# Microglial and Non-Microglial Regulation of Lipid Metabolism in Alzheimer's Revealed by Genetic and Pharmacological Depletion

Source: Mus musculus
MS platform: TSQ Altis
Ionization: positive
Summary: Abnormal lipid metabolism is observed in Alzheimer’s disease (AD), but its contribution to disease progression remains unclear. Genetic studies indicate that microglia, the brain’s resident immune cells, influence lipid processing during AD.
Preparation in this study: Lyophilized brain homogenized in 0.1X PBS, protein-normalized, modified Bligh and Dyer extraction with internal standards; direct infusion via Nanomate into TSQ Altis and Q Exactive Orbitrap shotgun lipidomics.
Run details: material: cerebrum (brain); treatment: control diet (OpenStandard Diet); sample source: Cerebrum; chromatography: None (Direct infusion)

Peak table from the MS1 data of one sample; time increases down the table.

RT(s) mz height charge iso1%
333 629.6 3.2e5 - -
333 964.3 3.0e5 - -
333 903.0 2.8e5 - -
333 881.4 2.8e5 - -
333 721.1 2.7e5 - -
333 986.8 2.6e5 - -
333 918.8 2.6e5 - -
334 966.6 5.4e5 - -
334 747.5 5.1e5 - -
334 631.3 4.7e5 - -
334 868.2 4.0e5 - -
334 965.7 4.0e5 - -
334 854.2 3.5e5 - -
334 897.9 3.3e5 - -
334 883.1 3.2e5 - -
334 705.6 3.1e5 - -
334 675.9 2.8e5 - -
334 869.6 2.8e5 - -
334 922.5 2.8e5 - -
334 645.8 2.7e5 - -
334 992.7 2.6e5 - -
334 718.0 2.6e5 - -
335 804.6 9.3e5 - -
335 952.2 4.6e5 - -
335 867.5 4.2e5 - -
335 877.0 3.2e5 - -
335 701.8 3.2e5 - -
335 731.9 3.1e5 - -
335 979.7 3.0e5 - -
335 910.6 3.0e5 - -
335 906.8 2.7e5 - -
336 750.8 4.3e5 - -
336 891.4 4.3e5 - -
336 960.0 3.4e5 - -
336 871.5 3.2e5 - -
336 904.1 3.0e5 1 90
336 889.6 3.0e5 - -
336 990.4 2.9e5 - -
336 934.4 2.9e5 - -
337 777.6 7.3e5 - -
337 853.6 3.6e5 - -
337 884.7 3.1e5 - -
337 728.0 3.1e5 - -
337 699.7 3.0e5 - -
337 987.7 2.6e5 - -
337 791.6 1.7e6 - -
337 673.3 4.8e5 - -
337 632.4 4.7e5 - -
337 648.0 2.9e5 - -
337 963.6 2.9e5 - -
337 983.3 2.7e5 - -
338 752.6 1.5e6 - -
338 903.5 5.9e5 1 64
338 602.7 5.4e5 - -
338 838.2 5.1e5 - -
338 902.6 4.9e5 - -
338 603.6 4.8e5 - -
338 746.0 4.4e5 - -
338 623.3 3.5e5 - -
338 744.1 3.3e5 - -
338 988.6 3.3e5 - -
338 938.0 3.1e5 1 93
338 917.9 2.9e5 - -
338 919.8 2.8e5 - -
338 935.3 2.8e5 - -
339 766.6 1.4e7 - -
339 824.7 4.2e5 - -
339 851.7 3.6e5 - -
339 926.4 3.2e5 - -
339 962.3 2.9e5 - -
339 947.2 2.7e5 - -
339 922.0 2.6e5 - -
340 711.5 3.7e5 - -
340 915.8 3.4e5 - -
340 647.3 3.1e5 - -
340 882.4 3.0e5 - -
340 954.2 2.8e5 - -
340 940.4 2.7e5 - -
341 832.4 5.3e5 - -
341 908.7 4.5e5 1 78
341 899.5 4.2e5 - -
341 677.5 4.0e5 - -
341 905.7 3.1e5 - -
341 998.7 2.8e5 - -
341 852.4 2.8e5 - -
341 678.1 2.7e5 - -
341 795.6 1.7e6 - -
341 866.7 6.9e5 - -
341 631.6 4.1e5 - -
341 697.5 3.7e5 - -
341 957.8 2.9e5 - -
341 995.8 2.9e5 - -
341 633.5 2.8e5 - -
341 729.1 2.7e5 - -
342 767.6 5.6e6 - -
342 730.2 3.8e5 - -
342 619.4 3.8e5 - -
342 826.3 3.7e5 - -
342 603.3 2.9e5 - -
342 937.7 2.8e5 - -
